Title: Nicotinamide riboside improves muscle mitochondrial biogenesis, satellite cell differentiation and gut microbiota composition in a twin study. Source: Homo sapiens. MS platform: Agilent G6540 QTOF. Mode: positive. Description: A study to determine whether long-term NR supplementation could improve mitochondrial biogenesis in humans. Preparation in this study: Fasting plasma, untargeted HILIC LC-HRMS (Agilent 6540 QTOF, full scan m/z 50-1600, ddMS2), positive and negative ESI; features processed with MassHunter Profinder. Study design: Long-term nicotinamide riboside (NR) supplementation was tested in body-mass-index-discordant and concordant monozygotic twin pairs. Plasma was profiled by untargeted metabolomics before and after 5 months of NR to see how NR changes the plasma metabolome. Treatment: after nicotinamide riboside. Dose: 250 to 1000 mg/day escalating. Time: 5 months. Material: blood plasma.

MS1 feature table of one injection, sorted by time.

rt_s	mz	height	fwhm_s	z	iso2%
408	157.135	4.9e2	8	-	-
408	420.954	4.0e2	7	-	-
408	226.180	5.7e2	8	-	-
408	382.927	4.7e2	6	-	-
408	513.419	4.0e2	15	-	-
408	476.946	4.0e2	9	-	-
408	282.281	3.9e2	3	-	-
409	658.510	5.6e2	53	-	-
409	469.394	4.5e2	8	-	-
409	189.136	5.5e2	4	-	-
409	145.985	4.4e2	9	-	-
410	276.196	7.8e2	35	-	-
410	377.324	6.0e2	13	-	-
410	155.117	4.6e2	5	-	-
411	219.096	6.4e2	2	-	-
411	272.233	6.0e2	9	-	-
412	244.191	9.4e2	12	-	-
412	226.184	5.0e2	2	-	-
412	178.125	4.4e2	6	-	-
412	425.364	4.0e2	9	-	-
413	288.290	1.1e3	9	-	-
413	469.968	5.6e2	4	-	-
413	266.222	4.7e2	3	-	-
413	628.499	3.9e2	10	-	-
414	149.023	9.7e2	9	-	-
414	385.351	5.2e2	5	-	-
414	123.055	4.8e2	4	-	-
414	486.992	4.0e2	4	-	-
414	157.169	3.9e2	12	-	-
414	468.965	8.8e2	7	-	-
414	336.323	7.7e2	13	-	-
414	485.994	5.1e2	10	-	-
414	470.968	4.6e2	7	-	-
414	205.083	4.2e2	9	-	-
415	114.055	6.2e2	6	-	-
415	209.134	5.0e2	5	-	-
415	165.111	4.9e2	13	-	-
415	225.128	4.8e2	8	-	-
415	282.279	4.3e2	9	-	-
415	158.962	4.1e2	4	-	-
415	134.045	5.9e2	2	-	-
415	490.948	4.5e2	10	-	-
416	199.130	6.0e2	11	-	-
416	162.123	4.3e2	4	-	-
417	130.159	2.0e3	64	-	-
417	322.285	4.4e2	9	-	-
417	196.146	5.4e2	12	-	-
417	501.079	4.6e2	5	-	-
417	524.067	4.4e2	6	-	-
418	536.039	5.2e2	2	-	-
418	538.043	4.7e2	4	-	-
418	556.022	4.7e2	6	-	-
418	259.024	4.4e2	4	-	-
419	308.294	8.3e2	4	-	-
419	276.192	6.4e2	5	-	-
419	689.110	6.1e2	2	-	-
419	83.060	5.0e2	4	-	-
419	111.055	4.9e2	13	-	-
419	243.205	4.1e2	9	-	-
419	130.086	1.4e3	4	-	-
419	365.066	8.5e2	4	-	-
419	502.088	7.8e2	4	-	-
419	534.041	7.8e2	6	-	-
419	256.002	7.5e2	4	-	-
419	535.044	5.4e2	3	-	-
420	217.998	6.0e2	6	-	-
420	162.112	5.0e2	6	-	-
420	240.029	4.8e2	3	-	-
420	707.489	4.7e2	7	-	-
420	200.041	8.2e2	6	-	-
420	226.161	7.3e2	7	-	-
420	166.123	4.7e2	9	-	-
420	139.050	4.2e2	25	-	-
421	147.076	5.8e2	8	-	-
422	469.392	5.0e2	10	-	-
422	225.132	6.4e2	6	-	-
423	223.217	5.0e2	6	-	-
423	628.497	4.0e2	7	-	-
423	125.986	7.0e2	14	-	-
424	126.103	4.9e2	4	-	-
424	123.056	3.9e2	6	-	-
425	644.494	4.0e2	28	-	-
425	152.117	5.7e2	28	-	-
425	226.179	5.4e2	9	-	-
426	114.055	6.7e2	5	-	-
426	195.185	5.1e2	7	-	-
426	368.994	4.4e2	4	-	-
427	205.154	6.3e2	4	-	-
428	184.985	1.1e3	12	-	-
428	212.143	5.5e2	8	-	-
428	225.130	5.4e2	10	-	-
428	157.133	4.3e2	8	-	-
428	112.039	3.9e2	7	-	-
428	349.231	1.2e3	3	-	-
428	116.071	7.6e2	4	-	-
428	186.982	5.6e2	7	-	-
428	243.289	5.3e2	16	-	-
428	371.214	5.1e2	3	-	-
428	158.091	4.9e2	3	-	-
428	340.352	4.2e2	11	-	-
429	197.101	2.1e3	4	-	-
429	614.483	8.2e2	10	1	-
429	364.340	6.6e2	14	-	-
429	413.267	4.4e2	14	-	-
430	279.159	4.2e2	23	-	-
430	146.081	4.4e2	11	-	-
430	210.161	4.3e2	6	-	-
431	372.347	4.3e2	13	-	-
431	282.280	3.8e2	15	-	-
431	165.111	6.8e2	9	-	-
431	142.096	5.6e2	13	-	-
431	384.402	5.1e2	5	-	-
431	137.070	4.0e2	9	-	-
433	384.347	9.2e2	35	1	-
433	540.442	6.8e2	7	-	-
433	239.149	5.9e2	32	-	-
433	172.956	4.3e2	7	-	-
433	145.076	4.2e2	35	-	-
433	368.998	6.4e2	6	-	-
433	527.432	6.2e2	14	-	-
433	540.451	5.0e2	5	-	-
434	227.176	7.7e2	10	-	-
434	103.050	5.8e2	9	-	-
434	229.198	5.3e2	13	-	-
434	213.100	6.2e2	13	-	-
434	308.296	5.8e2	7	-	-
434	316.320	5.2e2	9	-	-
434	322.287	4.9e2	5	-	-
435	336.319	5.6e2	16	-	-
435	679.511	5.4e2	12	-	-
435	212.146	5.2e2	5	-	-
435	251.183	5.1e2	8	-	-
435	174.957	4.1e2	5	-	-
436	111.055	5.1e2	11	-	-
437	437.343	5.1e2	10	-	-
437	84.081	1.7e3	3	-	-
437	347.138	1.6e3	3	-	-
437	129.102	1.2e3	3	-	-
437	169.095	1.0e3	3	-	-
437	492.114	6.0e2	3	-	-
437	525.075	4.7e2	2	-	-
437	112.039	4.5e2	7	-	-
437	546.485	4.0e2	3	-	-
438	493.122	7.6e2	3	-	-
438	191.077	5.5e2	2	-	-
438	247.037	4.9e2	3	-	-
439	515.101	7.7e2	2	-	-
439	212.144	6.6e2	13	-	-
439	225.131	4.6e2	3	-	-
439	571.459	4.6e2	55	-	-
439	266.222	4.3e2	24	-	-
439	123.055	3.9e2	13	-	-
439	208.135	7.2e2	5	-	-
439	203.064	5.3e2	28	-	-
439	243.288	5.0e2	10	-	-
439	340.351	4.0e2	17	-	-
439	312.324	4.0e2	7	-	-
440	272.233	5.3e2	20	-	-
441	351.329	4.3e2	4	-	-
441	70.065	1.2e3	2	-	-
442	527.158	7.2e2	3	-	-
442	142.099	5.1e2	4	-	-
442	198.128	2.2e3	102	-	-
442	193.145	5.1e2	4	-	-
443	145.075	4.2e2	11	-	-
444	537.538	7.7e2	8	-	-
444	311.313	5.2e2	18	-	-
444	225.129	6.7e2	9	-	-
444	497.424	4.1e2	24	-	-
445	336.324	8.7e2	9	-	-
445	239.083	4.2e2	5	-	-
445	413.264	4.0e2	7	-	-
446	346.009	1.1e3	5	-	-
446	395.354	5.0e2	7	-	-
447	167.013	8.8e2	13	-	-
447	226.177	4.7e2	8	-	-
447	209.944	4.0e2	5	-	-
447	182.985	1.9e3	15	-	-
447	322.284	4.4e2	11	-	-
448	276.119	2.2e3	2	-	-
448	172.956	7.6e2	9	-	-
448	123.055	4.7e2	3	-	-
448	165.111	4.4e2	13	-	-
448	141.959	1.5e3	15	-	-
448	193.142	7.9e2	9	-	-
448	196.143	3.9e2	8	-	-
449	132.102	1.1e3	16	-	-
449	584.473	4.8e2	29	-	-
450	537.535	8.3e2	23	-	-
450	226.159	6.3e2	32	-	-
450	184.143	4.9e2	17	-	-
450	212.140	5.6e2	6	-	-
450	137.071	4.2e2	10	-	-
451	181.986	5.1e2	8	-	-
451	103.050	5.0e2	5	-	-
451	316.322	3.9e2	14	-	-
451	235.000	3.9e2	7	-	-
452	347.020	6.7e2	3	-	-
452	565.567	5.9e2	5	-	-
452	708.506	5.6e2	13	-	-
452	195.184	5.5e2	9	-	-
452	140.961	4.6e2	7	-	-
452	114.066	3.9e2	4	-	-
453	157.170	5.2e2	20	-	-
453	355.012	1.9e3	3	-	-
453	359.008	6.8e2	3	-	-
454	237.233	7.9e2	5	-	-
454	357.011	7.6e2	4	-	-
454	437.347	5.0e2	16	-	-
455	64.016	1.7e3	15	-	-
455	395.357	5.3e2	7	-	-
455	391.344	3.9e2	4	-	-
455	265.015	7.6e2	3	-	-
455	111.010	4.3e2	7	-	-
456	223.989	1.3e3	4	-	-
456	239.016	1.1e3	4	-	-
456	311.972	5.6e2	3	-	-
456	255.939	5.5e2	4	-	-
456	110.009	2.3e3	6	-	-
456	350.014	1.4e3	4	-	-
456	197.989	1.0e3	5	-	-
456	240.018	5.9e2	2	-	-
456	162.114	4.8e2	5	-	-
456	182.962	4.5e2	8	-	-
456	195.149	4.5e2	4	-	-
457	208.135	8.0e2	9	-	-
457	307.001	5.7e2	5	-	-
458	364.341	6.7e2	8	-	-
458	707.491	4.5e2	24	-	-
458	166.124	4.2e2	16	-	-
458	112.006	4.0e2	6	-	-
459	428.336	5.6e2	16	-	-
459	308.295	4.6e2	3	-	-
461	697.027	1.1e3	2	-	-
461	244.193	9.3e2	6	-	-
461	372.996	6.9e2	2	-	-
461	112.039	6.7e2	6	-	-
461	458.019	6.3e2	3	-	-
461	384.405	4.2e2	7	-	-
461	370.999	1.3e3	4	-	-
462	145.075	5.8e2	15	-	-
462	243.289	5.1e2	5	-	-
462	229.197	4.5e2	8	-	-
462	437.346	4.1e2	16	-	-
463	226.181	6.2e2	6	-	-
463	279.161	4.6e2	8	-	-
463	145.985	9.3e2	5	-	-
463	123.084	8.0e2	6	-	-
464	142.098	6.4e2	7	-	-
464	172.956	5.1e2	15	-	-
464	242.221	5.0e2	12	-	-
464	266.222	4.8e2	5	-	-
465	658.507	4.0e2	36	-	-
466	382.383	8.7e2	7	-	-
466	347.019	7.9e2	6	-	-
466	395.356	4.9e2	15	-	-
466	393.290	4.1e2	18	-	-
466	141.958	9.7e2	18	-	-
466	244.191	9.0e2	22	-	-
466	123.085	8.7e2	12	-	-
466	384.401	5.2e2	18	-	-
466	123.055	4.1e2	26	-	-
467	156.076	5.4e2	4	-	-
467	125.986	7.7e2	13	-	-
467	193.929	4.3e2	6	-	-
467	358.368	4.1e2	31	-	-
468	225.131	6.3e2	20	-	-
468	428.382	5.1e2	17	-	-
468	419.318	4.6e2	6	-	-
468	157.169	3.9e2	6	-	-
470	125.107	1.8e3	18	-	-
470	211.086	4.7e2	6	-	-
470	90.935	4.3e2	4	-	-
470	229.199	3.9e2	6	-	-
471	212.144	5.6e2	21	-	-
471	316.320	5.2e2	7	-	-
471	513.416	4.1e2	9	-	-
472	152.118	6.4e2	18	-	-
472	308.293	5.1e2	11	-	-
472	600.468	4.8e2	15	-	-
472	165.112	4.7e2	26	-	-
473	149.023	9.3e2	3	-	-
474	111.055	5.8e2	17	-	-
474	226.180	4.6e2	18	-	-
474	364.339	4.2e2	3	-	-
474	139.122	1.0e3	9	-	-
474	167.013	9.1e2	13	-	-
474	336.324	7.3e2	12	-	-
474	483.409	6.1e2	4	-	-
474	377.325	5.7e2	6	-	-
474	243.287	4.3e2	16	-	-
474	162.125	4.0e2	6	-	-
475	227.174	7.6e2	48	-	-
475	428.341	5.4e2	7	-	-
475	658.506	4.4e2	29	-	-
475	312.325	4.2e2	14	-	-
475	369.383	5.5e2	13	-	-
475	311.314	4.7e2	27	-	-
475	103.050	4.3e2	23	-	-
475	263.014	4.0e2	4	-	-
476	251.184	5.8e2	4	-	-
476	152.117	3.9e2	9	-	-
477	382.882	2.1e3	4	-	-
477	105.954	1.6e3	5	-	-
477	675.677	1.2e3	3	1	-
477	276.196	1.1e3	13	-	-
477	380.337	8.4e2	26	-	-
477	146.081	4.8e2	7	-	-
477	371.862	4.5e2	4	-	-
477	780.636	4.1e2	6	-	-
477	228.196	2.4e3	33	-	-
477	263.087	1.6e3	4	-	-
477	366.909	1.5e3	4	-	-
477	308.914	1.4e3	4	-	-
477	424.362	1.3e3	21	-	-
477	381.875	1.1e3	4	-	-
477	160.060	7.0e2	4	-	-
477	435.320	6.0e2	12	-	-
477	502.832	5.9e2	2	-	-
477	235.093	5.9e2	4	-	-
477	470.881	5.8e2	3	-	-
477	486.859	5.5e2	3	-	-
477	565.565	5.5e2	16	-	-
477	279.159	5.4e2	19	-	-
477	156.076	4.8e2	7	-	-
478	387.837	9.4e2	4	-	-
478	350.933	8.8e2	3	-	-
478	143.118	5.8e2	7	-	-
478	142.938	9.4e2	9	-	-
478	158.153	9.2e2	4	-	-
478	208.133	7.4e2	10	-	-
478	90.935	5.3e2	6	-	-
478	112.038	4.1e2	7	-	-
479	346.010	5.8e2	20	-	-
479	469.393	4.7e2	13	-	-
479	340.352	4.2e2	14	-	-
479	161.072	3.9e2	4	-	-
480	384.347	9.4e2	31	-	-
480	266.223	4.9e2	7	-	-
480	284.294	9.6e2	12	-	-
480	202.996	5.1e2	6	-	-
481	234.947	7.5e2	9	-	-
481	129.103	4.9e2	10	-	-
481	428.336	4.7e2	11	-	-
482	378.322	4.8e2	6	-	-
483	483.408	7.4e2	7	-	-
483	103.050	5.0e2	7	-	-
483	571.459	4.4e2	11	-	-
483	436.341	1.6e3	40	1	-
483	114.056	4.9e2	12	-	-
484	229.199	6.3e2	11	-	-
484	225.135	4.5e2	3	-	-
484	347.016	4.0e2	10	-	-
486	218.977	1.1e3	6	-	-
486	614.483	6.4e2	21	-	-
486	336.306	4.7e2	6	-	-
486	171.150	4.2e2	4	-	-
487	184.145	4.3e2	6	-	-
487	177.953	4.3e2	9	-	-
488	282.906	1.2e3	16	-	-
488	386.863	8.5e2	9	-	-
488	516.821	6.9e2	5	-	-
488	157.168	3.9e2	14	-	-
488	448.836	2.2e3	4	-	-
488	318.877	1.9e3	7	-	-
488	64.016	1.4e3	9	-	-
488	578.791	1.1e3	4	-	-
488	604.789	6.1e2	3	-	-
488	542.818	5.4e2	3	-	-
488	682.750	5.2e2	4	-	-
488	296.970	4.5e2	6	-	-
488	620.772	4.3e2	4	-	-
488	279.159	4.0e2	3	-	-
489	344.876	2.0e3	4	-	-
489	474.833	2.0e3	4	-	-
489	385.901	1.9e3	4	-	-
489	359.903	1.6e3	6	-	-
489	140.917	7.3e2	3	-	-
489	708.750	4.7e2	2	-	-
489	413.264	4.4e2	4	-	-
489	734.746	3.9e2	4	-	-
489	84.959	1.4e3	12	-	-
489	323.932	1.2e3	15	-	-
489	237.232	6.6e2	20	-	-
489	188.918	6.2e2	7	-	-
489	391.859	5.5e2	6	-	-
489	412.864	5.4e2	7	-	-
490	413.269	5.9e2	8	-	-
490	199.137	5.5e2	7	-	-
490	168.017	4.9e2	5	-	-
490	259.938	4.8e2	7	-	-
491	427.889	6.9e2	9	-	-
491	256.946	4.7e2	5	-	-
491	225.131	4.5e2	13	-	-
491	513.418	4.1e2	10	-	-
491	480.788	3.9e2	6	-	-
491	239.083	4.9e2	11	-	-
492	208.132	6.7e2	4	-	-
492	271.917	6.5e2	9	-	-
492	483.405	4.4e2	8	-	-
